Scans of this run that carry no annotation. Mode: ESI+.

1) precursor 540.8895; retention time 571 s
465.3021:87
343.1066:95
336.9304:189
314.2738:100
310.9345:87
265.9668:95
243.9357:91
232.9033:88
201.9516:93
200.9516:1000
174.9546:103
158.9689:90
129.9987:101
90.9749:170

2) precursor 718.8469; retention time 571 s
404.9121:207
380.9258:183
379.9164:307
378.9130:459
375.9299:210
315.1388:186
310.9345:190
244.9278:214
242.9248:224
239.9597:252
226.9498:1000
200.9460:176
164.0351:217
158.9656:214

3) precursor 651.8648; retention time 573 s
444.9196:205
408.8780:201
353.0644:224
348.2309:198
310.9382:228
265.9649:198
243.9345:224
242.9258:211
227.9547:178
226.9501:1000
226.8023:228
217.0870:214
197.9721:172
158.9642:274

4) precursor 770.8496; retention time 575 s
723.4709:129
705.2665:177
703.2568:131
634.8822:338
566.8879:399
500.9017:209
498.8954:782
431.9223:222
430.9710:163
430.9182:1000
362.9270:465
294.9355:181
226.9518:691
158.9627:122

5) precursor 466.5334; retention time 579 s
466.5337:1000
322.1941:42
295.0626:46
270.3059:46
226.9494:174
197.9862:43
197.1191:43
193.1216:44
163.0704:46
158.9668:51
137.1325:55
129.9886:43
128.9592:42
123.1193:50

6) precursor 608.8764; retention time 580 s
606.4269:143
515.8917:157
472.9050:141
404.9130:369
401.9659:157
336.9277:1000
335.1427:139
268.9597:146
265.9659:174
242.9283:146
239.9566:155
226.9520:228
200.9505:796
155.0642:131

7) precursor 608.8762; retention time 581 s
446.9051:146
378.9243:124
337.9249:160
336.9245:182
329.1222:129
295.1518:129
269.9642:184
268.9319:136
241.9710:127
239.9629:230
231.0695:158
226.9516:512
200.9515:1000
174.9362:132

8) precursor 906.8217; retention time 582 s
708.8455:121
636.8773:119
634.8869:107
566.8924:362
556.8769:113
498.8994:285
431.9169:174
430.9135:1000
421.2570:105
362.9260:517
228.9628:137
227.9521:117
226.9525:351
158.9627:170

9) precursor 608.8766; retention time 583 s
605.4229:68
519.4539:74
469.3552:69
362.9229:135
343.1216:76
336.9233:201
298.9042:74
270.9757:72
265.9647:72
226.9519:321
201.9702:79
200.9522:1000
174.9468:70
158.9641:76

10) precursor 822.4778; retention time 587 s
822.4723:1000
819.5936:198
818.6284:154
642.0148:154
629.5750:154
583.8953:144
582.8762:141
430.9048:191
362.9315:181
336.9240:223
320.8453:149
226.9534:246
200.9460:360
158.9633:141

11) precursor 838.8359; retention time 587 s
812.8647:168
702.8610:131
634.8629:149
566.8900:120
538.2630:120
498.9043:131
477.3781:103
467.5397:122
430.9120:1000
362.9253:932
336.9194:102
226.9507:943
168.0741:103
158.9603:271

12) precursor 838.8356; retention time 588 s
635.7914:132
566.8856:230
498.8973:653
441.2872:113
435.1671:109
431.9202:111
430.9149:881
364.9259:178
362.9258:1000
294.9364:290
228.9563:107
226.9511:887
200.9526:129
158.9625:374

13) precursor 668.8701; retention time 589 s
666.6985:156
636.8557:203
634.8866:410
575.8625:168
498.8932:245
462.8534:174
430.9060:251
403.3072:168
341.0117:156
264.9158:159
256.9658:159
228.9563:153
226.9488:1000
158.9626:159

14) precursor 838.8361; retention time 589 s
567.9141:149
566.8923:190
498.8979:310
498.8304:81
432.9153:79
431.9093:121
430.9153:1000
424.9604:79
362.9244:489
294.9365:237
226.9520:482
216.9225:74
158.9625:236
91.0392:87

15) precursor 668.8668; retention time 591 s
665.4196:157
635.8718:196
566.8898:169
498.8947:202
430.9966:169
430.9116:476
375.9387:184
364.9343:298
362.9273:352
294.9407:265
270.9798:202
243.9359:178
226.9507:1000
158.9627:154

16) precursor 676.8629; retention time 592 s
608.8783:210
540.8972:207
539.0862:193
498.9072:207
472.9039:685
406.9136:197
404.9153:1000
401.9388:256
336.9287:793
265.9617:331
226.9496:521
200.9532:223
158.9632:275
130.9901:190

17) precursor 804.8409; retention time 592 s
770.8634:176
734.8203:185
642.1686:158
634.8866:220
566.8928:214
469.9249:164
430.9205:366
430.9150:308
393.2892:205
383.1398:158
362.9274:314
242.9226:202
226.9488:1000
166.9514:161

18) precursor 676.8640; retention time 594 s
673.5114:247
582.8990:234
540.8856:244
520.1488:199
472.9011:361
430.9223:217
404.9184:1000
367.9300:220
362.9269:381
336.9268:948
307.1741:199
226.9503:289
200.9518:299
107.9674:230

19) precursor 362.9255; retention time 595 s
361.2443:327
361.1654:160
348.1606:175
342.0934:183
268.9121:183
229.1794:183
227.9524:276
226.9505:576
207.0629:191
205.0745:226
182.8977:202
176.9767:171
160.9805:194
158.9639:1000

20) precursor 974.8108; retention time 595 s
770.8672:152
702.8692:248
634.9037:248
634.8662:156
580.8743:133
567.9410:117
566.8862:609
515.9033:117
430.9116:1000
363.9241:122
362.9223:298
243.9406:133
226.9524:609
200.9494:198

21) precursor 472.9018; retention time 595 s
471.3142:184
310.9239:99
270.9734:177
268.9560:125
267.9633:97
243.9359:155
226.9511:212
200.9515:1000
198.9788:113
158.9632:233
135.1218:108
135.0065:103
129.9869:97
114.0557:111

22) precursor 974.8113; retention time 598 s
702.8735:365
678.9351:191
634.8918:372
568.9060:197
566.8917:681
498.8995:566
430.9141:727
420.9105:234
401.9509:230
362.9250:355
265.9674:194
226.9520:1000
158.9648:270
129.9808:178

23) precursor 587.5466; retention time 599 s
587.5473:1000
585.4859:162
519.2760:111
425.9073:94
368.1369:108
336.9342:137
315.1330:108
270.9667:103
268.9492:118
267.1213:103
265.9667:216
226.9501:197
200.9525:277
90.9829:105

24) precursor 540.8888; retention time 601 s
538.4576:120
449.2800:134
311.9253:157
310.9297:118
250.9029:125
226.9504:350
203.0620:120
201.9518:141
200.9525:1000
174.9521:134
158.9641:321
145.1038:118
134.9971:155
133.9862:150

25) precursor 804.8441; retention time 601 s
651.8560:267
627.9240:291
601.8590:226
568.9077:243
532.8731:213
498.8930:193
430.9037:449
398.9238:189
362.9303:199
294.9449:193
228.9508:213
226.9507:1000
200.9462:199
129.9852:233

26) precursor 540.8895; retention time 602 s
494.5276:95
378.9207:108
294.8478:75
265.9574:109
247.8983:78
226.9430:128
213.1150:85
201.9603:140
200.9512:1000
198.9791:86
159.9598:98
158.9657:80
148.0069:92
135.0017:92

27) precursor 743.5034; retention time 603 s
743.5117:496
472.8067:199
469.9247:156
430.9123:159
404.9180:393
362.9170:370
336.9243:1000
311.9218:159
294.9550:149
265.9626:199
242.9318:151
226.9510:552
200.9513:441
106.9523:186

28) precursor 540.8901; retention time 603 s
539.3536:94
538.5988:90
425.1668:92
374.3205:97
336.9286:94
294.9330:99
289.9573:88
268.9711:99
266.9642:94
226.9533:95
200.9511:1000
158.9627:172
135.0006:129
107.9672:116

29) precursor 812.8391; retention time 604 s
676.8464:259
608.8821:396
608.7969:195
605.9086:239
540.8891:778
537.9062:208
514.1423:215
472.8967:884
430.9183:519
404.9149:256
336.9327:205
270.9854:195
242.9286:201
226.9484:1000

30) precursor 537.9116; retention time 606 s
469.3296:204
329.1939:152
295.1513:167
267.0516:136
265.9654:328
242.9250:127
205.1228:155
200.9514:1000
199.9539:192
197.9721:127
158.9667:152
129.9890:375
128.9478:124
106.9479:158

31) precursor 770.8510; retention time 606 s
498.9020:145
432.9185:67
430.9158:375
363.9334:49
363.0367:42
362.9268:431
294.9392:120
227.9537:63
226.9506:1000
200.9462:56
158.9584:112

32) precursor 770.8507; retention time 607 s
626.8725:60
566.8889:100
498.9034:135
431.9210:198
430.9142:496
362.9260:569
343.2325:51
294.9406:213
265.9526:52
227.9673:50
226.9503:1000
216.9761:52
180.9010:66
158.9645:276

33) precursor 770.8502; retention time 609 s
583.8718:51
566.8957:51
518.9505:51
498.8913:54
430.9154:261
363.9314:69
362.9253:570
362.7523:57
294.9401:142
279.0182:60
249.0652:51
226.9510:1000
158.9642:145
146.9772:56

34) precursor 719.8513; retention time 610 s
673.5415:183
514.9008:172
447.9192:156
379.9182:203
362.9247:333
337.9396:167
336.9351:158
243.9404:178
242.9246:178
228.9551:197
226.9530:1000
200.9518:350
197.9724:167
158.9644:400

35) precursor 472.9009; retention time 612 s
471.3621:119
471.3292:388
470.8783:135
470.3947:130
457.9180:115
456.2671:143
407.3186:117
306.9539:126
268.9366:117
265.9611:210
252.8705:119
226.9506:225
200.9511:1000
134.9998:130

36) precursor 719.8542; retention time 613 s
430.9220:175
378.9130:287
362.9295:399
355.0759:199
336.9253:178
265.9633:254
243.9444:326
242.9206:211
226.9532:1000
216.9348:199
200.9574:233
174.9362:251
158.9662:224
135.0016:169

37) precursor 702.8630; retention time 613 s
431.9234:44
430.9122:94
362.9244:269
294.9395:186
227.9566:76
226.9509:1000
158.9646:93

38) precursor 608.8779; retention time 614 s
463.3038:113
337.9233:100
336.9257:143
297.1861:91
294.9449:107
293.1461:143
270.9763:165
226.9483:321
200.9504:1000
198.9957:96
159.9646:93
158.9618:299
144.9311:91
129.9882:132

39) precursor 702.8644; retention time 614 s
472.9278:45
431.9323:44
430.9139:95
362.9240:229
294.9378:250
227.9540:65
226.9510:1000
158.9648:92

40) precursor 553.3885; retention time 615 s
553.3900:668
492.5556:102
453.2202:106
423.1914:102
336.9235:127
314.1840:370
313.1797:1000
294.9434:139
265.9638:100
226.9506:264
203.1102:102
200.9494:104
158.9672:179
129.9844:185

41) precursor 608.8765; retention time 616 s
580.8287:89
573.8519:92
569.2843:87
425.2708:87
404.9116:86
336.9289:83
266.9622:84
265.9580:143
243.9416:116
242.9603:84
242.9253:100
226.9518:387
200.9527:1000
158.9682:105

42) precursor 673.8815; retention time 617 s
502.8885:157
438.2020:157
404.9169:406
401.9355:276
359.1764:157
336.9280:666
296.1656:174
294.9359:243
265.9592:625
243.9388:157
226.9528:724
200.9522:1000
142.1444:188
64.0462:174

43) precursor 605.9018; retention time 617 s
603.4804:159
448.8721:118
362.9315:262
349.2397:111
336.9329:109
266.9704:111
265.9602:369
226.9504:356
200.9517:1000
197.9746:120
158.9660:295
135.0067:103
129.9865:242
124.0800:129

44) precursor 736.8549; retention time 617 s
733.5204:233
566.8997:284
498.9127:260
486.8481:236
431.0101:240
430.9688:229
430.9065:212
411.2526:209
362.9275:719
300.2926:219
259.1180:233
226.9498:1000
158.9627:267
119.1030:308

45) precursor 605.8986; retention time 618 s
603.5252:159
603.3932:156
394.8916:156
378.9246:156
336.9564:154
336.9300:186
279.1913:154
268.9452:272
267.9572:164
265.9605:791
226.9524:645
200.9506:1000
197.9709:262
129.9864:161

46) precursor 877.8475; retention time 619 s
700.8457:260
498.9148:240
474.9594:304
472.9041:304
437.2004:288
430.9111:560
404.9128:600
401.9334:256
362.9207:740
336.9250:272
294.9193:284
226.9508:1000
200.9545:388
158.9694:248

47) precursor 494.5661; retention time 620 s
494.5684:1000
371.1620:76
289.8996:99
270.3207:72
262.1604:86
227.9489:84
226.9555:103
217.1169:72
214.9986:96
204.0016:94
160.9655:71
158.9617:94
135.0062:81
90.9787:91

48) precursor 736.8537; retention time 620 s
702.8623:246
666.3408:147
634.8702:189
566.8888:351
530.9567:199
498.9044:214
469.9355:138
430.9198:342
379.9249:170
333.9457:140
243.9473:155
227.9432:155
226.9488:1000
158.9658:273

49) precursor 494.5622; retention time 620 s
494.5648:1000
492.2988:59
456.1230:50
455.2606:31
445.3573:30
417.2841:27
282.9449:39
270.3112:65
242.2862:55
232.0601:65
226.9465:131
189.0559:39
173.1249:59
158.9633:93

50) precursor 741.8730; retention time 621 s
631.2850:171
540.9082:174
469.9178:169
449.9217:174
401.9344:386
363.1469:211
336.9288:503
320.8708:166
294.9470:309
265.9632:529
226.9532:1000
200.9500:217
158.9646:474
122.9253:157

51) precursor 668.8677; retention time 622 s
641.1744:194
638.8433:185
589.2130:223
568.8845:178
566.8984:280
498.8883:296
431.9323:223
430.9117:455
362.9248:720
352.9009:213
312.1857:207
294.9552:185
226.9519:1000
200.9520:220

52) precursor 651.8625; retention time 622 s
449.0991:219
447.8979:216
375.9361:187
336.9215:317
312.9915:183
311.9277:317
310.9352:324
281.9216:234
243.9445:183
242.9260:263
228.9540:205
227.9493:342
226.9515:1000
158.9641:482

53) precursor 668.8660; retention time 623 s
634.8656:196
566.8938:344
498.8995:167
465.2083:122
430.9169:265
425.2205:119
410.2201:119
404.9326:117
394.8758:200
362.9337:575
326.8806:115
294.9416:131
226.9519:1000
159.0022:162

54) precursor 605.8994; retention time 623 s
603.4091:228
531.3005:186
519.8489:173
355.9016:182
336.9225:456
265.9590:674
226.9511:935
200.9514:1000
197.9710:339
175.0338:195
158.9622:550
130.0079:218
129.9886:368
106.9482:218

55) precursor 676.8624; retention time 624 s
651.8754:156
540.8826:294
472.8899:178
406.9610:184
404.9187:261
336.9256:1000
333.9411:156
270.9757:254
265.9576:204
242.9284:189
232.9032:154
226.9533:270
200.9521:261
158.9580:184

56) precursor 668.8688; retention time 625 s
614.8414:147
566.8859:294
499.9053:160
498.8965:147
465.9330:168
431.9238:168
430.9138:160
396.8907:144
362.9240:417
331.2267:152
243.9375:147
226.9485:1000
200.9516:163
158.9649:312

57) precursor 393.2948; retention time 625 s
391.3200:804
321.1698:1000
304.1706:549
243.1735:588
243.0401:765
191.1107:843
191.0309:628

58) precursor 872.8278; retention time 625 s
870.6537:279
740.9709:176
669.5182:199
605.8914:258
599.0006:176
498.9049:185
472.9170:158
463.2176:176
430.9149:325
266.9608:170
265.9653:182
242.9198:155
226.9492:1000
158.9636:334

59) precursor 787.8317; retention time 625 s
627.8834:143
604.4047:179
531.8734:138
475.1934:138
463.8650:141
447.8982:219
446.9019:202
404.9210:164
378.9174:279
362.9297:322
311.9205:188
259.9095:167
226.9510:1000
158.9644:450

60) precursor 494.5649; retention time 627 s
494.5667:1000
492.5333:26
492.2986:25
491.3150:23
467.2577:32
427.3199:24
390.6828:23
271.3164:23
270.3179:51
226.9483:57
184.0705:27
164.0862:27
158.9623:53
135.0016:29

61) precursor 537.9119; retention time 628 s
368.8997:178
312.8819:203
291.2330:165
265.9640:262
265.1821:184
264.9358:193
243.9564:203
227.9490:159
226.9504:355
222.9855:181
200.9515:1000
197.9742:333
129.9883:368
128.9548:187

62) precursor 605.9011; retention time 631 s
437.8707:96
430.9312:104
336.9320:112
310.9382:110
265.9621:331
255.2242:96
252.8990:127
242.9595:96
242.9359:112
226.9514:510
200.9523:1000
197.9728:104
164.9214:152
158.9646:177

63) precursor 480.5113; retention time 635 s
480.5147:1000
475.3885:82
419.2736:63
371.1503:50
350.9684:109
320.8701:67
256.2965:103
256.2629:67
237.0766:84
228.2493:109
228.2283:79
226.9553:79
200.9459:61
158.9743:88

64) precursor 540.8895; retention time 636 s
514.8875:99
502.4984:83
425.3025:74
414.2648:88
362.9382:102
354.1879:80
351.2149:104
310.9209:74
230.9275:86
226.9488:258
218.9240:86
200.9513:1000
158.9655:106
129.9847:256

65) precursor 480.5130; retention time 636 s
480.5138:1000
437.3298:65
406.1910:83
405.3051:78
368.9916:71
327.3521:83
311.1490:75
289.0466:65
256.2695:89
230.0513:87
228.2377:69
195.0989:74
123.1151:68
107.9673:84

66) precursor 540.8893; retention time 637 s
502.5011:161
419.2211:150
380.2272:155
310.9242:253
294.7212:174
270.9756:153
265.9734:155
226.9507:180
200.9505:1000
197.9761:139
158.9620:390
135.0016:474
132.9882:158
129.9891:270

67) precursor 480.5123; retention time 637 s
480.5159:1000
478.4444:75
478.3443:59
462.6960:65
413.2768:52
391.2652:69
360.1189:57
346.1733:57
312.3154:74
228.2406:59
226.9406:66
200.9535:72
179.1013:61
107.9652:55

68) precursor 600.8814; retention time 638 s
587.2911:99
539.2197:92
498.9052:113
431.9126:179
430.9131:373
363.9279:97
362.9275:382
301.2139:89
265.9604:87
260.9343:86
259.9098:82
243.9408:109
227.9520:151
226.9516:1000

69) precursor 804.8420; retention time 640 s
702.8779:313
634.8823:381
566.8902:364
532.9146:201
469.9333:218
432.9210:201
431.9088:201
430.9496:337
430.9136:721
362.9253:377
349.9309:197
232.8944:204
226.9493:1000
158.9586:316

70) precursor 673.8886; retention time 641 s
544.4036:162
498.9276:127
404.9203:257
401.9226:132
366.8920:123
362.9229:404
354.8961:123
336.9284:544
294.9435:125
266.9644:191
265.9586:789
226.9509:1000
200.9512:824
106.9544:127

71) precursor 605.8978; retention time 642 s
603.4109:285
398.0976:120
362.9156:112
336.9278:203
313.2590:105
298.9664:124
298.9217:128
265.9680:312
242.9288:112
226.9492:641
200.9524:1000
158.9624:99
129.9854:351
90.1040:141

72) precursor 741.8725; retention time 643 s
608.8824:218
472.9104:314
469.9320:352
430.9224:212
401.9411:549
380.9039:208
379.9180:252
362.9267:768
338.1383:249
336.9285:1000
265.9615:642
226.9529:935
158.9619:195
90.9790:215

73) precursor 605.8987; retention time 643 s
537.3237:112
502.8886:110
336.9248:254
291.8898:119
267.1017:160
265.9626:769
242.9449:126
227.0552:119
226.9530:220
201.9523:128
200.9510:1000
197.9734:279
158.9654:357
129.9882:194

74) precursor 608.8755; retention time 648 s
606.5161:116
514.9056:114
474.9251:118
472.8842:195
456.1569:116
404.9159:281
336.9263:1000
310.9174:114
270.9749:234
265.9587:266
226.9532:396
200.9507:453
158.9687:152
158.0726:148

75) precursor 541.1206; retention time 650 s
541.1216:1000
489.0063:86
359.8773:88
310.9236:92
272.9087:83
265.9563:100
226.9513:279
200.9512:818
174.9547:92
158.9661:88
151.0732:85
135.0016:107
132.9860:221
129.9884:91

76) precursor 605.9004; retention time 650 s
603.4073:180
456.8286:132
336.9354:147
321.8553:139
318.9982:142
303.1929:149
265.9613:430
226.9493:673
220.8983:129
200.9517:1000
198.9566:149
197.9741:286
158.9651:263
129.9860:304

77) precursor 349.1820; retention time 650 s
349.1820:1000
347.2629:100
299.0556:180
296.0587:160
235.1290:163
234.0377:147
233.0645:150
216.0447:167
174.0924:160
149.1154:127

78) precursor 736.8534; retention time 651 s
734.5771:245
703.8580:177
702.8715:273
634.8832:228
601.1465:177
583.8961:162
567.8809:211
566.8897:379
431.9071:331
430.9098:499
379.9053:151
362.9201:476
226.9516:1000
158.9649:504

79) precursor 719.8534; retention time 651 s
717.5803:247
540.8802:147
445.9748:137
391.9192:173
379.9137:178
378.9264:196
378.8926:139
368.3458:139
362.9243:198
242.9206:178
239.9662:147
227.9544:134
226.9509:1000
98.9199:160

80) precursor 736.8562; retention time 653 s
702.8633:390
692.8500:201
666.8950:192
634.8832:292
566.8854:409
498.9103:255
463.8696:201
462.8885:226
430.9132:947
366.2592:201
362.9297:657
228.9507:230
226.9510:1000
158.9613:296

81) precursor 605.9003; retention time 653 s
420.8566:193
349.9865:164
337.0036:184
336.9265:174
284.2986:184
265.9637:489
242.9195:177
226.9505:1000
201.0251:207
200.9522:558
197.9920:171
158.9646:197
142.9328:200
129.9923:223

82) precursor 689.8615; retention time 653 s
623.2993:149
608.8712:310
540.9054:136
498.9021:215
472.9063:132
469.9416:227
464.8988:128
433.2727:128
430.9196:211
404.9102:234
362.9273:151
265.9601:132
226.9523:1000
158.9605:184

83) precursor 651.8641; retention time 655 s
422.3683:123
403.9714:119
362.9261:254
311.9319:105
298.9107:115
265.9604:211
243.9398:291
242.9288:412
226.9515:1000
200.9487:199
175.9563:115
158.9672:215
144.9358:104
106.9521:107

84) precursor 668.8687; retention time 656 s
648.6116:135
566.8875:145
498.8992:143
489.8990:131
431.9142:117
430.9155:539
394.8708:121
340.2881:117
336.9250:143
294.9409:182
243.9404:152
226.9506:1000
158.9551:123
90.9824:172

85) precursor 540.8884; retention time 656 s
414.3205:140
315.2549:140
271.1619:157
268.9397:151
267.9695:171
227.9576:154
226.9478:220
200.9496:1000
197.1804:177
158.9647:360
135.0010:186
134.8534:194
130.9902:137
129.9848:243

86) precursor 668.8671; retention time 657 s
567.8972:129
566.8962:368
542.9233:140
498.9011:213
432.9220:183
430.9138:597
430.8531:147
362.9263:284
355.8979:150
324.9404:157
311.3000:147
294.9487:150
226.9510:1000
158.9659:629

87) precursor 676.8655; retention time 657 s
563.3959:184
540.8915:234
473.9004:174
472.8993:361
447.9144:168
430.9424:237
404.9193:511
401.9352:315
399.2141:184
362.9329:346
336.9276:1000
265.9528:349
243.9317:174
226.9503:455

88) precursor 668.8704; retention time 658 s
634.8870:160
566.8859:656
499.9036:244
498.9063:268
463.0686:144
431.9202:136
430.9148:653
407.1421:165
362.9357:567
325.9492:136
268.9679:181
257.9276:144
226.9508:1000
158.9622:375

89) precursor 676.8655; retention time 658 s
540.8940:224
514.8918:210
472.9139:183
469.9362:176
404.9121:576
402.9426:246
401.9395:307
362.9241:212
336.9249:1000
265.9644:317
226.9481:366
200.9753:159
200.9541:290
158.9637:232

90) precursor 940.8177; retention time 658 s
937.3792:158
906.8396:158
851.8313:167
736.8333:161
702.8687:240
566.8951:263
535.8975:149
528.0895:184
498.9206:281
430.9119:845
362.9265:284
352.9117:155
294.9389:152
226.9510:1000

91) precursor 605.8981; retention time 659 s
603.4734:212
430.9025:239
362.9229:340
355.1397:220
336.9272:197
289.2530:235
265.9614:1000
255.0971:239
226.9519:757
200.9539:903
197.9740:351
158.9625:243
129.9852:193
125.9354:197

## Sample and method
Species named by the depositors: Scleractinia
Mass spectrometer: maXis
Preparation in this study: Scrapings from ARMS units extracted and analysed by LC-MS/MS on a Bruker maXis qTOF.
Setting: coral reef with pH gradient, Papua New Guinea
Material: ARMS unit scrapings
Method: maXis qTOF LC-MS
Project: Papua New Guinea pH gradient ARMS
